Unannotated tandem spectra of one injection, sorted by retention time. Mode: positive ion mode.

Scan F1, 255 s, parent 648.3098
big peaks: [337.122; 648.312; 335.199]
mid-size peaks: [394.195; 338.125]
small peaks: [620.310; 149.067; 156.085; 351.233; 336.204; 309.105; 549.276; 337.216; 227.125; 337.180; 310.108; 505.280; 303.131]

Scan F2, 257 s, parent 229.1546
big peaks: [105.039; 149.067]
mid-size peaks: [105.075; 147.123; 81.074; 175.122; 119.091; 93.075; 91.060; 157.110; 95.055; 133.107; 123.088; 215.033; 106.042]
small peaks: [121.108; 107.089; 131.094]

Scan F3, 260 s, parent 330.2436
big peaks: [149.067; 209.127]
mid-size peaks: [105.039; 125.066; 191.116; 163.119]
small peaks: [181.131; 127.117; 295.205; 210.131; 150.071; 145.109; 277.193; 149.103; 97.070; 135.124; 95.090; 121.108]

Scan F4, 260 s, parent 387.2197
big peaks: [128.113]
mid-size peaks: [241.203; 129.116]
small peaks: [86.101; 111.085; 149.103; 135.086; 387.215; 227.143; 125.102; 107.091; 151.119; 220.087; 191.112; 83.089; 125.066; 256.109; 163.121]

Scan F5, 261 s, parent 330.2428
big peaks: [149.066; 209.126]
mid-size peaks: [125.065; 105.039; 191.116; 127.118; 181.131]
small peaks: [163.120; 295.204; 277.193; 135.124; 149.103; 210.131; 97.070; 155.115; 123.087; 121.071; 150.070]

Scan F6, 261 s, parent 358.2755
big peaks: [163.082; 105.038]
mid-size peaks: [209.130; 135.123]
small peaks: [125.102; 81.074; 109.106; 145.109; 167.111; 133.106; 125.064; 111.086; 131.094; 163.120; 161.103; 153.098; 165.097; 107.091]

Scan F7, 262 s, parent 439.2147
big peaks: [437.305; 439.215; 437.268]
mid-size peaks: [436.259; 233.091; 277.110; 281.162; 168.072; 231.065]
small peaks: [131.092; 253.168; 107.091; 234.097; 419.294; 95.089; 187.120; 195.071; 105.075]

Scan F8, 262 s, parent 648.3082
big peaks: [648.307; 394.194; 337.120]
mid-size peaks: [309.101; 156.084; 620.310; 395.197; 227.124]
small peaks: [335.198; 577.268; 422.190; 549.269; 621.313; 443.179; 327.111; 338.124; 505.279; 110.076]

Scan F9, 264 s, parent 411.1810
big peaks: [351.158; 411.181; 291.133; 149.103]
mid-size peaks: [131.091; 107.091; 409.271; 409.238; 231.112; 352.159; 95.054; 125.102; 105.077; 150.107]
small peaks: [209.128; 91.059; 155.120; 217.155]

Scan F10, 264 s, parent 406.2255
big peaks: [149.103; 131.091; 227.138]
mid-size peaks: [125.102; 107.091; 189.120; 245.150; 95.053; 123.087; 143.076; 150.107; 199.106; 97.070; 97.106; 125.065; 171.108; 373.238; 217.118]

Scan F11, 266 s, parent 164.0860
big peaks: [105.040]
mid-size peaks: [95.053; 77.043]
small peaks: [106.042; 96.058; 78.046]

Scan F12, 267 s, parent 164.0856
big peaks: [105.040]
mid-size peaks: [95.054; 77.042]
small peaks: [106.043; 96.057; 78.045]

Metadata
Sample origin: Homo sapiens
Mass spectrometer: maXis
Preparation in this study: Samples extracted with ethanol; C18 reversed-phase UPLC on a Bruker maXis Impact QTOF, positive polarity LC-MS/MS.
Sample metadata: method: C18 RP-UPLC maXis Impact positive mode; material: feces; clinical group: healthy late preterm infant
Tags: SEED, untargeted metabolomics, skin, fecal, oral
